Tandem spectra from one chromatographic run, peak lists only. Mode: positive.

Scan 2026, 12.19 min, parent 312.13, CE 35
m/z I(rel)
133.01 86
163.01 62
258.86 54
284.23 25
294.25 174
294.93 1000

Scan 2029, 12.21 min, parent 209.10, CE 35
m/z I(rel)
133.17 31
135.07 40
145.08 93
149.09 30
151.19 109
153.05 57
162.91 1000
165.21 45
167.11 108
168.06 68
173.19 33
179.11 34
181.12 76
186.04 51
188.48 81
191.11 555
192.19 117
193.13 422
194.12 27
194.91 43
197.00 42
209.11 81

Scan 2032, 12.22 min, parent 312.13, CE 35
m/z I(rel)
133.02 75
163.03 56
259.04 36
293.48 22
294.87 1000

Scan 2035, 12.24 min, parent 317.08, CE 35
m/z I(rel)
130.01 31
154.48 49
155.13 353
185.01 1000
205.11 49
217.09 54
225.19 34
252.58 35
259.16 49
271.16 156
273.21 70
274.34 34
275.99 140
284.69 35
286.96 39
288.87 45
298.48 103
299.19 622
300.25 82
301.33 51
302.24 34
308.07 107

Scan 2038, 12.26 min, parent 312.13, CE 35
m/z I(rel)
133.12 91
163.04 64
259.06 45
294.34 244
294.96 1000

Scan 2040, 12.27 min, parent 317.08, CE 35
m/z I(rel)
130.08 26
155.09 214
185.11 1000
203.86 48
205.18 44
227.03 26
236.92 23
243.08 25
254.17 36
255.16 29
259.28 31
271.00 163
273.36 43
275.23 26
281.27 50
285.05 35
287.23 43
288.28 33
298.41 91
299.18 374
300.16 106
307.91 67

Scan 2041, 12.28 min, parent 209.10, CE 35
m/z I(rel)
139.21 23
145.15 96
149.16 40
151.16 42
153.15 36
162.98 1000
164.08 23
167.08 78
168.09 47
173.16 27
181.17 45
186.07 27
188.24 70
191.02 396
192.04 63
193.05 284
195.13 26
197.03 28
200.02 26
209.13 68

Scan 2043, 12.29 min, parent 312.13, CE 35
m/z I(rel)
133.03 79
163.03 63
258.88 47
293.38 34
294.87 1000

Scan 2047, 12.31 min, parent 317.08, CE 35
m/z I(rel)
133.10 52
137.09 176
155.11 431
185.13 1000
205.06 70
223.08 44
244.98 48
253.19 51
254.13 46
255.23 65
267.21 49
271.21 245
273.23 87
276.07 75
281.16 51
288.85 63
293.64 42
299.05 840
300.26 63
301.28 54
302.16 50
308.28 165

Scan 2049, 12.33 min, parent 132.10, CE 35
m/z I(rel)
86.03 1000
87.04 81

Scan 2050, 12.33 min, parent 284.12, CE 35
m/z I(rel)
119.10 45
135.09 35
150.06 216
152.06 24
165.08 1000
183.11 66
266.10 89

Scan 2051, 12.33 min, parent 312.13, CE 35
m/z I(rel)
133.06 65
163.06 47
259.00 48
283.98 35
293.38 27
294.83 1000

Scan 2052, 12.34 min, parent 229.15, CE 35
m/z I(rel)
70.06 160
114.07 39
124.08 79
126.10 20
142.05 1000
170.09 91
183.19 60
201.04 21
211.09 69
212.12 20

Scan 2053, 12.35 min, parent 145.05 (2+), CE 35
m/z I(rel)
69.02 56
84.97 223
96.97 308
99.05 267
101.06 76
101.91 51
103.13 51
104.06 63
109.04 76
112.61 72
115.08 63
117.06 97
121.55 130
124.03 943
127.01 1000
128.02 68
130.29 54
132.90 962
133.54 100
135.46 64
141.71 182
153.36 151

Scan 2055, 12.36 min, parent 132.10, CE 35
m/z I(rel)
86.04 1000
87.09 73

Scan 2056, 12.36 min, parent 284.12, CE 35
m/z I(rel)
119.04 57
135.06 38
136.08 25
150.09 214
152.17 26
165.10 1000
183.08 67
249.05 23
266.14 118

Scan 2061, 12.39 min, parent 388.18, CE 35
m/z I(rel)
145.07 90
163.05 240
208.89 1000
324.91 429
344.36 23
369.75 53
370.79 226

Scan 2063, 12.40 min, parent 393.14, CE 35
m/z I(rel)
149.01 846
150.15 415
167.16 166
168.11 106
185.09 125
230.12 64
231.16 1000
245.28 133
247.10 991
260.93 161
261.92 126
275.15 196
279.07 215
280.09 274
281.23 74
305.25 792
329.25 66
347.17 705
374.27 325
375.30 395
383.45 70
384.59 100

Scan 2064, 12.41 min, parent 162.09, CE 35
m/z I(rel)
142.08 1000

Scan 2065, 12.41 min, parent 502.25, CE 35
m/z I(rel)
162.91 94
209.14 194
295.61 135
309.05 80
315.34 110
321.37 92
325.10 229
326.46 80
339.81 82
373.29 313
383.84 130
438.49 166
439.17 249
440.64 84
455.68 164
456.40 80
458.28 289
466.62 100
470.64 137
482.09 128
484.19 1000
485.13 103

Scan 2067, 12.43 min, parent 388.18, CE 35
m/z I(rel)
145.07 109
163.01 255
208.89 1000
324.89 463
344.17 97
345.23 25
369.01 30
369.80 28
370.80 258

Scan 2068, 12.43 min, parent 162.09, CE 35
m/z I(rel)
142.07 1000

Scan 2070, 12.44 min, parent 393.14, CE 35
m/z I(rel)
149.00 1000
150.04 434
167.07 251
168.10 121
231.24 618
245.07 97
247.21 508
261.18 115
261.92 120
274.49 86
275.23 199
278.94 181
280.02 291
305.16 599
329.13 120
330.08 101
333.26 90
347.09 832
356.86 93
374.33 313
375.20 438
384.11 271

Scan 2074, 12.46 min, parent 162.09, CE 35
m/z I(rel)
142.08 1000

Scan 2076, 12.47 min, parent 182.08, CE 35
m/z I(rel)
136.09 247
165.03 1000

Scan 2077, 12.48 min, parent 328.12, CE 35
m/z I(rel)
166.11 1000
248.54 25
249.20 211
292.96 187
310.82 539

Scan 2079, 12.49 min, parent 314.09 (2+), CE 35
m/z I(rel)
130.01 1000
240.65 92
241.77 74
249.80 388
250.68 386
274.66 59
276.68 113
282.77 232
283.72 138
296.45 73
305.71 537
306.79 323
369.12 686
370.13 117
371.26 579
423.20 63
498.19 414
499.17 103
500.19 353
538.28 77
540.33 66
552.23 76

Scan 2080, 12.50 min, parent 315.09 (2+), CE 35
m/z I(rel)
130.03 982
131.09 55
240.77 47
241.70 135
249.85 262
250.70 544
274.03 46
276.56 117
277.41 91
282.92 155
283.70 299
306.01 402
306.73 486
369.18 326
370.18 196
371.15 1000
411.23 61
498.29 145
499.45 244
500.24 572
540.23 86
552.21 61

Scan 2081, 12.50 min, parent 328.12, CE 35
m/z I(rel)
166.08 1000
249.01 222
275.12 25
293.07 223
310.23 117
310.91 504

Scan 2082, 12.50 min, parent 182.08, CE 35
m/z I(rel)
136.09 275
165.02 1000

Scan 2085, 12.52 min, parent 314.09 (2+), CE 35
m/z I(rel)
130.00 1000
240.74 86
241.67 93
249.75 388
250.74 282
273.54 46
274.50 81
276.69 156
282.61 160
283.61 204
296.57 85
305.57 484
306.54 530
369.21 697
370.25 148
371.14 593
423.20 62
498.18 418
499.19 107
500.21 381
538.32 72
552.36 47

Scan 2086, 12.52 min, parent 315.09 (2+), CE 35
m/z I(rel)
129.98 935
131.11 53
241.48 148
249.96 208
250.68 575
274.91 57
276.60 86
283.47 345
305.61 60
306.53 852
369.25 209
370.24 190
371.19 1000
372.12 70
411.28 63
423.32 49
498.13 71
499.15 191
500.13 736
501.25 71
540.29 94
552.22 53

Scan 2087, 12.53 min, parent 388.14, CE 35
m/z I(rel)
122.09 61
302.21 43
344.26 1000

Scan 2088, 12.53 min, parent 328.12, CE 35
m/z I(rel)
166.09 565
249.07 208
275.13 54
292.42 32
293.10 334
310.83 1000

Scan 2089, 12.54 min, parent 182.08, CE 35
m/z I(rel)
136.06 269
165.01 1000

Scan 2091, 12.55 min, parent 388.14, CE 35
m/z I(rel)
122.12 82
140.09 23
302.22 51
344.28 1000
345.32 149

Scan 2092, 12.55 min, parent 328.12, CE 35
m/z I(rel)
166.15 326
249.02 131
275.06 61
293.02 405
310.88 1000

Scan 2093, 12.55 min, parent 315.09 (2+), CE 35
m/z I(rel)
130.09 908
131.15 65
241.46 153
249.86 170
250.66 512
274.60 86
276.73 146
277.68 58
283.43 375
297.14 94
305.60 100
306.55 753
369.22 185
370.25 191
371.25 1000
372.26 41
411.20 61
498.26 114
499.28 169
500.21 585
540.23 76
552.27 56

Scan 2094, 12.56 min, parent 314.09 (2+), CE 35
m/z I(rel)
130.07 710
152.13 112
231.35 36
240.72 155
249.72 457
269.37 36
273.72 54
276.66 120
282.73 274
296.36 145
297.23 37
305.06 171
305.68 457
306.32 64
369.19 1000
370.23 92
409.19 55
423.22 50
498.22 644
499.18 60
538.35 78
552.27 43

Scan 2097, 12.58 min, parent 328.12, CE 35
m/z I(rel)
166.11 130
249.06 61
275.20 54
292.96 363
310.87 1000

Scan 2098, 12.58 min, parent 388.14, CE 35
m/z I(rel)
122.02 56
140.19 21
302.32 52
344.23 1000
370.32 21

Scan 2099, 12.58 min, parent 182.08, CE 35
m/z I(rel)
136.09 209
165.08 1000

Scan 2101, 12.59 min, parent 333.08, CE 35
m/z I(rel)
227.12 24
247.14 56
271.24 58
289.13 1000

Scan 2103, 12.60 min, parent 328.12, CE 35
m/z I(rel)
166.11 102
249.08 43
275.14 53
292.97 359
310.84 1000

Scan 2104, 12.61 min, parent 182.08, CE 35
m/z I(rel)
136.10 210
165.03 1000

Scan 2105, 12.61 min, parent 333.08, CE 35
m/z I(rel)
227.13 24
247.15 47
271.16 51
289.16 1000

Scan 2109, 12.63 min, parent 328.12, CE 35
m/z I(rel)
166.08 77
248.96 60
275.09 43
292.99 376
310.89 1000

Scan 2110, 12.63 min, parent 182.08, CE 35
m/z I(rel)
136.09 266
165.05 1000

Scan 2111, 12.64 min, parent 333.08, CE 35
m/z I(rel)
227.16 22
247.17 49
271.13 50
289.19 1000

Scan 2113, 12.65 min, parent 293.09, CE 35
m/z I(rel)
127.08 37
171.11 38
230.95 78
247.07 106
257.13 25
275.08 1000

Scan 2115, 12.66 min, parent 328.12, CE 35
m/z I(rel)
166.11 85
248.94 57
275.18 44
292.97 357
310.91 1000

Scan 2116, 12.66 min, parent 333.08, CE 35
m/z I(rel)
227.13 24
247.15 57
271.16 50
289.13 1000

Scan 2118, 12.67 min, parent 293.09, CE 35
m/z I(rel)
127.03 39
171.24 42
231.02 75
247.17 81
257.22 21
275.09 1000

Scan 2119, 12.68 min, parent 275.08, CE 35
m/z I(rel)
112.99 120
127.01 39
131.10 128
139.06 39
141.08 31
153.02 114
157.06 22
169.03 23
171.03 141
187.03 22
231.20 182
239.05 35
257.16 1000

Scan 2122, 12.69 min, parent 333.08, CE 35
m/z I(rel)
227.15 21
247.09 55
271.15 53
289.13 1000

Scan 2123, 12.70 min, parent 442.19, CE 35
m/z I(rel)
132.01 1000
275.18 173
293.07 232
311.01 150
423.99 21

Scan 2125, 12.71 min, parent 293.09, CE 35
m/z I(rel)
127.08 33
171.10 30
231.04 72
247.16 121
257.21 25
275.13 1000

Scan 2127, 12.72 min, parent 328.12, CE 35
m/z I(rel)
166.12 292
275.16 52
292.97 389
310.85 1000
311.87 21

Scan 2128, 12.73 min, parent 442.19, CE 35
m/z I(rel)
132.06 1000
231.07 22
275.10 184
292.56 38
293.17 195
310.97 161

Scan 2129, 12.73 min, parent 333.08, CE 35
m/z I(rel)
227.18 21
247.20 61
271.17 53
289.16 1000

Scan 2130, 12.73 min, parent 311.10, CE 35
m/z I(rel)
275.08 244
292.98 1000

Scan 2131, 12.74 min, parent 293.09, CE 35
m/z I(rel)
126.99 44
171.20 39
231.04 80
247.12 76
275.11 1000

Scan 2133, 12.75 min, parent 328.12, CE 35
m/z I(rel)
166.09 207
275.13 54
293.01 374
310.88 1000

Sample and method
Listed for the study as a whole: Medicago truncatula, blank sample
Acquired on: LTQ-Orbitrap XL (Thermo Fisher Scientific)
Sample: cultivar: Jemalong A17; tissue: shoot; organism: Medicago truncatula; treatment: 18O-labeled
Study: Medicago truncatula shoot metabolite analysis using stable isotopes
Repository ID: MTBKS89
